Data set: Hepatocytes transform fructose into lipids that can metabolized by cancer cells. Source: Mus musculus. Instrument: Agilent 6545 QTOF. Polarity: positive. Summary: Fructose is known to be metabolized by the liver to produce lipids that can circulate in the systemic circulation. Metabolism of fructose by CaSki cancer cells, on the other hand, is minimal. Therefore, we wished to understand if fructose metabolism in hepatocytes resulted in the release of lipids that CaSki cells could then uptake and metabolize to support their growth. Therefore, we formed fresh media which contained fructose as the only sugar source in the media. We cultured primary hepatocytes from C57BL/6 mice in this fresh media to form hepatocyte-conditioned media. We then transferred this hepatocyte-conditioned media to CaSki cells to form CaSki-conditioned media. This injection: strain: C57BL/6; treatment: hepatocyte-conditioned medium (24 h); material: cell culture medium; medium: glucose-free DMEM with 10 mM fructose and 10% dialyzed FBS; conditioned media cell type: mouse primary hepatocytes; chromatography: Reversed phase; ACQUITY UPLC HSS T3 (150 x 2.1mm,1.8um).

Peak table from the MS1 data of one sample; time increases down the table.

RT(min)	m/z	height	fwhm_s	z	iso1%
8.64	645.5	4.7e2	5	-	-
8.65	646.0	2.9e2	5	-	-
8.66	672.4	3.2e2	6	-	-
8.66	678.5	2.6e2	8	-	-
8.67	484.4	3.8e2	23	-	-
8.71	623.5	4.3e2	9	-	-
8.71	908.6	3.2e2	7	-	-
8.74	236.9	3.6e2	6	-	-
8.76	858.7	2.8e2	9	-	-
8.76	224.9	2.8e2	2	-	-
8.77	572.4	4.2e2	26	-	-
8.78	398.4	5.3e2	18	-	-
8.78	601.4	5.2e2	6	-	-
8.78	456.8	3.8e2	16	-	-
8.82	601.9	3.2e2	3	-	-
8.82	908.6	2.3e2	3	-	-
8.83	632.8	3.2e2	11	-	-
8.83	820.5	2.5e2	2	-	-
8.84	276.3	5.9e2	13	-	-
8.84	326.3	5.6e2	5	-	-
8.87	265.3	3.8e2	4	-	-
8.87	588.8	3.2e2	7	-	-
8.89	440.4	3.9e2	5	-	-
8.91	579.4	4.2e2	10	-	-
8.91	528.4	3.5e2	21	-	-
8.92	226.2	6.0e2	6	-	-
8.92	864.5	2.9e2	4	-	-
8.93	209.2	4.9e2	6	-	-
8.93	266.2	4.5e2	6	-	-
8.93	820.5	2.8e2	8	-	-
8.94	227.2	4.0e2	6	-	-
8.94	265.3	3.6e2	3	-	-
8.94	459.4	3.1e2	4	-	-
8.94	223.1	2.6e2	3	-	-
8.95	229.2	4.7e2	5	-	-
8.95	425.3	3.4e2	3	-	-
8.96	572.4	3.8e2	6	-	-
8.96	682.8	2.8e2	5	-	-
8.97	557.4	6.3e2	8	-	-
8.97	236.9	3.7e2	4	-	-
